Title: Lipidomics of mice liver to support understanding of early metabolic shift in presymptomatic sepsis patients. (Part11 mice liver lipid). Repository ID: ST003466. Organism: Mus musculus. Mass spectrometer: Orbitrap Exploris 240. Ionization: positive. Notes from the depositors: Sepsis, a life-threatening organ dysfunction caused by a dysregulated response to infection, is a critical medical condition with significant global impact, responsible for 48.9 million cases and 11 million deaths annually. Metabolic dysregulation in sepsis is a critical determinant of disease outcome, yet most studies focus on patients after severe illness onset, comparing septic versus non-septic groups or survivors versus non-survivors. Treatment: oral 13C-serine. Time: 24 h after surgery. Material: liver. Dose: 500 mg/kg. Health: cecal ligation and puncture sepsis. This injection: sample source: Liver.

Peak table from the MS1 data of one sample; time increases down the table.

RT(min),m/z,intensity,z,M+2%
12.60,785.653,5.9e5,1,20
12.61,940.556,1.5e5,-,-
12.63,908.238,3.5e5,1,71
12.67,911.237,1.8e5,1,-
12.72,1042.298,1.9e5,1,42
12.73,282.905,3.5e5,-,-
12.73,1040.300,2.3e5,-,-
12.73,1013.268,1.7e5,-,-
12.77,1041.300,2.1e5,-,-
12.78,666.515,2.4e5,-,-
12.78,798.592,1.7e5,-,-
12.80,718.295,3.9e5,1,16
12.81,796.585,6.2e5,1,-
12.82,665.511,5.3e5,-,-
12.83,682.487,2.2e5,-,-
12.83,688.587,2.1e5,-,-
12.84,661.559,3.5e5,-,-
12.88,660.556,7.7e5,-,-
12.89,588.533,1.7e5,1,18
12.92,548.540,1.6e5,1,25
12.93,820.585,3.1e5,1,-
12.93,566.551,2.8e5,1,21
13.04,1012.268,3.1e5,1,89
13.05,611.608,1.3e5,-,-
13.07,984.237,6.8e5,-,-
13.07,730.575,1.5e5,1,-
13.08,986.236,5.5e5,1,36
13.08,864.647,3.5e5,1,-
13.08,846.231,1.8e5,-,-
13.08,1047.201,1.4e5,-,-
13.08,584.473,1.2e5,-,-
13.09,587.366,1.3e5,-,-
13.09,543.340,1.2e5,-,-
13.10,558.422,2.1e5,-,-
13.10,331.248,1.7e5,-,-
13.10,818.100,1.6e5,-,-
13.10,1035.684,1.2e5,-,-
13.11,824.606,1.8e5,-,-
13.11,738.377,1.3e5,-,-
13.12,666.603,9.9e5,1,-
13.12,575.503,9.5e5,1,-
13.12,593.514,5.4e5,1,-
13.12,337.273,5.0e5,-,-
13.12,616.469,2.6e5,-,-
13.12,760.463,2.1e5,-,-
13.12,754.552,1.8e5,-,-
13.12,636.480,1.5e5,-,-
13.13,313.274,8.3e5,1,-
13.13,677.466,6.0e5,1,-
13.13,745.455,3.3e5,1,-
13.13,813.438,2.9e5,-,-
13.13,817.275,2.2e5,-,-
13.13,1006.720,1.7e5,-,-
13.13,514.395,1.6e5,-,-
13.13,767.062,1.5e5,-,-
13.13,755.385,1.4e5,-,-
13.14,667.176,6.9e5,1,43
13.14,757.226,5.2e5,-,-
13.14,758.225,5.1e5,1,59
13.14,683.483,3.6e5,1,-
13.14,723.698,3.3e5,3,-
13.14,781.950,1.8e5,-,-
13.14,452.395,1.7e5,-,-
13.14,785.826,1.5e5,-,-
13.14,729.036,1.5e5,-,-
13.15,770.816,5.2e5,-,-
13.15,786.602,4.3e5,-,-
13.15,1067.541,4.2e5,-,-
13.15,512.416,3.5e5,-,-
13.16,763.313,6.2e5,2,-
13.16,787.667,5.3e5,-,-
13.16,727.543,4.9e5,-,-
13.16,806.094,3.8e5,-,-
13.16,891.650,3.8e5,-,-
13.16,847.625,2.7e5,-,-
13.17,774.567,9.2e5,-,-
13.17,783.576,7.7e5,-,-
13.17,792.580,7.0e5,1,-
13.17,801.836,6.6e5,-,-
13.17,776.195,6.3e5,-,-
13.17,776.574,6.2e5,2,-
13.17,788.670,4.7e5,1,-
13.17,796.460,4.6e5,-,-
13.17,1082.553,4.6e5,-,-
13.17,701.191,3.7e5,3,-
13.17,783.824,3.7e5,-,-
13.17,762.724,3.5e5,-,-
13.17,1067.789,2.9e5,-,-
13.19,716.526,8.5e5,-,-
13.19,780.072,7.5e5,-,-
13.19,788.955,6.4e5,-,-
13.19,813.096,6.2e5,2,-
13.19,777.823,6.0e5,-,-
13.19,1093.237,5.9e5,1,82
13.19,738.045,5.9e5,-,-
13.19,750.219,5.7e5,-,-
13.19,881.057,5.3e5,-,-
13.19,784.409,5.1e5,-,-
13.19,710.521,5.0e5,-,-
13.19,820.101,4.6e5,2,-
13.19,770.941,4.3e5,-,-
13.19,1007.728,4.1e5,-,-
13.19,734.044,4.1e5,-,-
13.19,751.836,4.0e5,-,-
13.19,776.321,3.6e5,-,-
13.19,468.390,3.6e5,-,-
13.19,708.371,3.2e5,-,-
13.19,789.246,3.1e5,3,-
13.19,743.260,2.8e5,-,-
13.19,762.892,2.8e5,-,-
13.20,784.576,1.2e6,-,-
13.20,834.612,1.2e6,-,-
13.20,1113.334,1.1e6,-,-
13.20,772.571,1.0e6,-,-
13.20,754.305,9.8e5,-,-
13.20,781.576,9.6e5,2,-
13.20,778.576,8.1e5,3,-
13.20,796.335,7.5e5,-,-
13.20,752.556,7.4e5,2,-
13.20,745.214,7.1e5,3,-
13.20,790.833,6.9e5,-,-
13.20,818.225,6.7e5,-,-
13.20,737.215,6.6e5,-,-
13.20,846.636,6.6e5,-,-
13.20,794.083,6.5e5,-,-
13.20,828.105,6.5e5,-,-
13.20,787.078,6.4e5,-,-
13.20,770.566,6.3e5,-,-
13.20,765.063,6.2e5,2,-
13.20,768.941,6.2e5,-,-
13.20,1099.320,6.1e5,-,-
13.20,809.093,6.1e5,2,-
13.20,778.197,5.9e5,-,-
13.20,740.550,5.9e5,-,-
13.20,1073.459,5.8e5,-,-
13.20,730.540,5.7e5,-,-
13.20,951.701,5.3e5,-,-
13.20,875.651,5.3e5,3,-
13.20,778.073,5.2e5,-,-
13.20,1096.811,5.2e5,-,-
13.20,711.524,5.0e5,-,-
13.20,789.079,5.0e5,2,-
13.20,662.497,4.8e5,-,-
13.20,570.457,4.7e5,-,-
13.20,791.584,4.7e5,-,-
13.20,807.593,4.7e5,-,-
13.20,482.405,4.6e5,-,-
13.20,774.899,4.1e5,-,-
13.20,726.961,3.8e5,-,-
13.20,858.043,3.6e5,-,-
13.20,1045.205,3.5e5,-,-
13.20,556.442,3.2e5,-,-
13.20,681.845,3.1e5,-,-
13.21,1040.300,1.1e6,1,85
13.21,761.559,1.0e6,1,60
13.21,843.620,7.9e5,-,-
13.21,800.088,7.1e5,-,-
13.21,721.532,6.5e5,-,-
13.21,818.101,6.3e5,2,-
13.21,760.057,6.2e5,-,-
13.21,749.550,6.2e5,-,-
13.21,781.823,5.9e5,-,-
13.21,724.534,5.9e5,-,-
13.21,600.535,5.9e5,-,-
13.21,757.558,5.9e5,-,-
13.21,767.564,5.9e5,-,-
13.21,869.647,5.8e5,-,-
13.21,720.536,5.6e5,3,-
13.21,840.118,5.6e5,-,-
13.21,783.451,5.5e5,-,-
13.21,772.319,5.4e5,-,-
13.21,741.549,5.2e5,-,-
13.21,787.202,5.2e5,-,-
13.21,592.566,4.8e5,-,-
13.21,768.692,4.6e5,-,-
13.21,774.318,4.6e5,-,-
13.21,739.886,4.5e5,-,-
13.21,718.531,4.4e5,-,-
13.21,747.055,4.3e5,-,-
13.21,540.447,3.4e5,-,-
13.21,338.342,3.3e5,-,-
13.21,798.262,3.0e5,-,-
13.21,424.363,2.8e5,-,-
13.21,684.203,2.4e5,-,-
13.22,285.221,1.1e6,-,-
13.22,812.596,8.8e5,-,-
13.22,523.451,7.7e5,-,-
13.22,798.087,7.3e5,-,-
13.22,830.608,7.2e5,-,-
13.22,768.558,7.1e5,-,-
13.22,774.069,7.1e5,-,-
13.22,785.328,7.1e5,-,-
13.22,563.443,7.0e5,1,-
13.22,739.548,6.9e5,-,-
13.22,1260.031,6.5e5,1,-
13.22,719.533,5.8e5,-,-
13.22,805.594,5.7e5,-,-
13.22,819.976,5.0e5,-,-
13.22,765.438,4.8e5,-,-
13.22,733.542,4.7e5,-,-
